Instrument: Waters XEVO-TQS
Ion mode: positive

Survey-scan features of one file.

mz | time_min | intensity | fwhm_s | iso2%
694.820 | 0.15 | 2.5e7 | 10 | -
686.499 | 0.19 | 2.7e7 | 7 | -
240.010 | 0.19 | 2.4e7 | 10 | -
585.173 | 0.23 | 2.9e7 | 7 | -
535.821 | 0.27 | 3.0e7 | 46 | -
831.538 | 0.34 | 2.7e7 | 17 | -
834.034 | 0.34 | 2.5e7 | 10 | -
359.594 | 0.40 | 3.0e7 | 13 | -
760.299 | 0.42 | 2.6e7 | 37 | -
240.266 | 0.50 | 2.7e7 | 7 | -
712.550 | 0.50 | 2.5e7 | 13 | -
714.406 | 0.51 | 3.1e7 | 40 | -
683.362 | 0.51 | 2.6e7 | 21 | -
833.778 | 0.53 | 2.6e7 | 18 | -
694.756 | 0.55 | 2.7e7 | 11 | -
694.692 | 0.72 | 2.6e7 | 10 | -
612.377 | 0.74 | 2.7e7 | 23 | -
832.562 | 0.82 | 2.8e7 | 73 | -
459.775 | 0.86 | 2.7e7 | 31 | -
240.074 | 0.88 | 2.8e7 | 25 | -
240.138 | 0.88 | 2.8e7 | 24 | -
833.138 | 0.88 | 2.6e7 | 19 | -
831.538 | 0.91 | 2.7e7 | 23 | -
832.626 | 0.95 | 2.9e7 | 26 | -
833.458 | 0.95 | 2.5e7 | 11 | -
359.594 | 1.05 | 3.4e7 | 23 | -
240.330 | 1.05 | 2.9e7 | 49 | -
694.628 | 1.05 | 2.8e7 | 48 | -
409.525 | 1.09 | 2.5e7 | 18 | -
686.499 | 1.10 | 2.7e7 | 46 | -
832.498 | 1.14 | 2.7e7 | 6 | -
833.138 | 1.14 | 2.6e7 | 6 | -
694.692 | 1.18 | 2.7e7 | 15 | -
715.366 | 1.24 | 3.1e7 | 59 | -
327.394 | 1.26 | 2.3e7 | 5 | -
240.266 | 1.28 | 3.0e7 | 16 | -
240.010 | 1.28 | 2.8e7 | 6 | -
240.074 | 1.28 | 2.7e7 | 8 | -
388.336 | 1.29 | 2.6e7 | 5 | -
831.602 | 1.35 | 2.9e7 | 13 | -
760.363 | 1.35 | 2.6e7 | 6 | -
760.171 | 1.37 | 3.0e7 | 14 | -
535.885 | 1.37 | 2.9e7 | 10 | -
833.010 | 1.37 | 2.9e7 | 8 | -
715.302 | 1.37 | 2.7e7 | 10 | -
760.299 | 1.37 | 2.7e7 | 9 | -
612.249 | 1.39 | 3.3e7 | 13 | -
536.013 | 1.39 | 2.9e7 | 10 | -
612.313 | 1.39 | 2.8e7 | 14 | -
832.242 | 1.39 | 2.8e7 | 13 | -
832.626 | 1.39 | 2.7e7 | 10 | -
535.821 | 1.39 | 2.6e7 | 11 | -
686.499 | 1.39 | 2.6e7 | 8 | -
832.690 | 1.41 | 2.8e7 | 11 | -
832.946 | 1.41 | 2.7e7 | 10 | -
832.754 | 1.41 | 2.7e7 | 9 | -
535.949 | 1.41 | 2.7e7 | 9 | -
832.434 | 1.41 | 2.7e7 | 11 | -
535.757 | 1.41 | 2.6e7 | 10 | -
832.498 | 1.41 | 2.5e7 | 11 | -
536.077 | 1.43 | 2.9e7 | 8 | -
831.666 | 1.43 | 2.8e7 | 14 | -
832.178 | 1.43 | 2.8e7 | 11 | -
832.370 | 1.43 | 2.7e7 | 14 | -
734.312 | 1.45 | 2.9e7 | 26 | -
760.235 | 1.45 | 2.9e7 | 11 | -
715.366 | 1.45 | 2.5e7 | 5 | -
487.685 | 1.54 | 5.1e7 | 80 | -
459.775 | 1.54 | 4.7e7 | 19 | -
459.839 | 1.54 | 3.9e7 | 5 | -
515.850 | 1.54 | 3.8e7 | 48 | -
487.749 | 1.54 | 3.7e7 | 8 | -
515.914 | 1.54 | 3.2e7 | 6 | -
487.813 | 1.54 | 3.2e7 | 5 | -
326.433 | 1.56 | 3.2e7 | 45 | -
362.666 | 1.58 | 5.3e7 | 88 | -
240.330 | 1.58 | 4.5e7 | 26 | -
388.016 | 1.58 | 4.0e7 | 8 | -
388.144 | 1.58 | 3.9e7 | 10 | -
388.208 | 1.58 | 3.9e7 | 9 | -
388.400 | 1.58 | 3.9e7 | 9 | -
388.080 | 1.58 | 3.8e7 | 9 | -
388.272 | 1.58 | 3.8e7 | 10 | -
388.464 | 1.58 | 3.6e7 | 6 | -
388.336 | 1.58 | 3.5e7 | 10 | -
388.528 | 1.58 | 3.4e7 | 5 | -
387.952 | 1.58 | 3.3e7 | 7 | -
387.888 | 1.58 | 3.0e7 | 5 | -
326.369 | 1.58 | 3.0e7 | 5 | -
362.730 | 1.58 | 2.9e7 | 6 | -
326.177 | 1.58 | 2.7e7 | 5 | -
334.692 | 1.60 | 4.9e7 | 70 | -
240.138 | 1.60 | 4.7e7 | 25 | -
359.594 | 1.60 | 4.7e7 | 27 | -
240.266 | 1.60 | 4.5e7 | 16 | -
239.946 | 1.60 | 4.5e7 | 15 | -
240.202 | 1.60 | 4.3e7 | 30 | -
240.074 | 1.60 | 4.3e7 | 16 | -
240.394 | 1.60 | 4.3e7 | 30 | -
240.458 | 1.60 | 3.6e7 | 13 | -
